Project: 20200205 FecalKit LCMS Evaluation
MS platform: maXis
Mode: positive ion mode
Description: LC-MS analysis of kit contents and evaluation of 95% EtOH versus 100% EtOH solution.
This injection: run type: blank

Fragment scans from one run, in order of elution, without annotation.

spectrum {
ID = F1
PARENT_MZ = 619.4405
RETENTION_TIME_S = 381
Mass	relative abundance
619.439	100
540.006	36
477.986	22
393.967	22
475.990	14
331.943	12
558.013	12
289.932	11
455.982	11
413.972	11
227.908	10
229.906	10
267.921	10
269.922	10
351.953	9
290.916	9
311.938	7
287.936	7
415.966	7
352.932	7
248.899	7
541.012	7
243.924	6
245.924	6
205.941	6
228.892	6
167.917	6
186.944	6
}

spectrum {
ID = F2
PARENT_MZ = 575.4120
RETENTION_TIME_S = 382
Mass	relative abundance
575.410	100
493.957	4
535.561	3
138.031	3
542.344	3
233.063	3
573.207	3
527.827	3
159.100	3
474.094	3
133.062	3
90.947	3
232.891	3
383.125	3
422.099	3
462.419	3
351.000	3
115.932	3
573.440	2
262.863	2
352.865	2
510.727	2
524.994	2
205.072	2
339.104	2
298.157	2
241.904	2
397.159	2
}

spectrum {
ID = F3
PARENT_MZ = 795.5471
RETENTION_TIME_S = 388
Mass	relative abundance
795.547	100
792.598	2
793.488	2
82.920	2
791.598	2
195.007	1
464.924	1
735.689	1
418.981	1
761.857	1
476.806	1
661.809	1
759.003	1
462.018	1
125.000	1
457.913	1
756.903	1
173.000	1
253.063	1
257.059	1
313.182	1
577.826	1
625.105	1
686.785	1
693.059	1
330.795	1
588.647	1
686.682	1
}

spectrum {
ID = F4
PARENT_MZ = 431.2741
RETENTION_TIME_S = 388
Mass	relative abundance
431.278	100
429.315	30
238.989	16
290.871	16
188.082	12
317.199	11
254.123	11
398.942	10
371.325	9
201.110	9
183.191	8
317.010	8
168.969	8
203.052	7
120.952	7
137.055	7
81.037	7
295.231	7
383.236	7
429.266	7
111.053	7
174.936	7
409.277	7
193.998	6
324.773	6
353.036	6
359.208	6
201.146	6
}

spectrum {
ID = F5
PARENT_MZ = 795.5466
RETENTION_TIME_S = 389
Mass	relative abundance
795.548	100
253.105	2
509.180	2
355.132	2
686.985	2
630.825	2
426.743	2
530.986	2
387.006	2
306.835	1
681.004	1
157.070	1
712.948	1
347.894	1
526.985	1
255.886	1
258.825	1
659.114	1
734.722	1
284.866	1
659.865	1
722.777	1
791.437	1
259.850	1
792.415	1
297.927	1
406.779	1
480.134	1
}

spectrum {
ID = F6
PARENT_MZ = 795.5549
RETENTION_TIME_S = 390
Mass	relative abundance
795.546	100
293.085	2
715.049	2
716.880	2
718.456	2
322.980	2
416.786	2
596.166	2
703.004	2
730.970	2
156.054	1
501.876	1
792.576	1
583.696	1
126.923	1
252.831	1
433.261	1
604.525	1
247.152	1
444.914	1
434.746	1
662.723	1
764.775	1
338.788	1
488.280	1
738.230	1
305.089	1
501.212	1
}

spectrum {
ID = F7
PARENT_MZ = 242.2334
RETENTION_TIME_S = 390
Mass	relative abundance
242.234	100
83.060	11
155.973	9
183.015	8
101.029	8
185.071	7
226.165	6
138.982	6
218.997	6
227.042	4
}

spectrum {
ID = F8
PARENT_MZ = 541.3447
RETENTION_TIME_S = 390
Mass	relative abundance
541.346	100
237.166	20
408.331	19
89.031	17
407.787	17
479.496	17
480.732	16
347.199	15
445.399	14
252.795	14
497.794	14
138.984	14
492.732	14
409.187	13
412.990	13
216.950	13
464.843	13
352.115	13
296.996	12
441.363	12
210.115	12
284.869	12
538.368	12
425.126	12
170.835	11
462.437	11
328.958	10
490.201	10
}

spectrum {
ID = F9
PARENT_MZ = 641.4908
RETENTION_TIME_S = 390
Mass	relative abundance
315.273	100
89.033	84
268.110	80
572.463	74
387.031	72
177.101	69
353.210	69
589.706	69
369.117	67
133.060	66
295.098	66
639.116	66
284.870	64
435.893	62
606.327	61
234.896	59
464.063	57
219.021	56
415.392	56
538.182	56
638.817	56
190.936	54
437.236	54
245.935	52
347.100	52
401.156	52
471.012	52
585.253	52
}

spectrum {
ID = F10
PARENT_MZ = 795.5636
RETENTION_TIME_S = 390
Mass	relative abundance
776.015	100
735.078	93
390.744	91
610.904	80
271.103	68
606.553	68
709.013	68
399.313	65
424.926	65
730.002	65
131.061	63
676.547	63
334.157	61
630.101	61
101.028	59
756.363	59
474.822	57
654.702	57
229.160	56
195.001	54
348.712	54
354.853	54
439.810	54
794.054	54
486.009	52
584.603	52
665.632	52
396.983	50
}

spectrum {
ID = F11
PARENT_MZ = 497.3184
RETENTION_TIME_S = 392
Mass	relative abundance
497.314	100
425.456	26
161.075	20
476.312	20
210.095	19
89.031	18
215.977	18
180.091	17
182.856	17
261.053	17
376.866	17
412.098	16
459.005	16
201.062	16
286.213	16
371.017	16
466.077	15
254.128	14
279.897	14
371.148	14
212.026	14
400.084	14
467.021	14
358.817	13
203.085	13
435.230	13
494.347	13
192.966	12
}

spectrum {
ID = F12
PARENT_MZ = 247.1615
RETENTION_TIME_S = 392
Mass	relative abundance
124.062	100
148.067	13
185.109	8
194.126	8
212.129	6
186.906	6
222.131	5
83.055	5
148.928	5
214.008	5
221.129	4
118.966	4
80.915	4
133.996	3
175.129	3
}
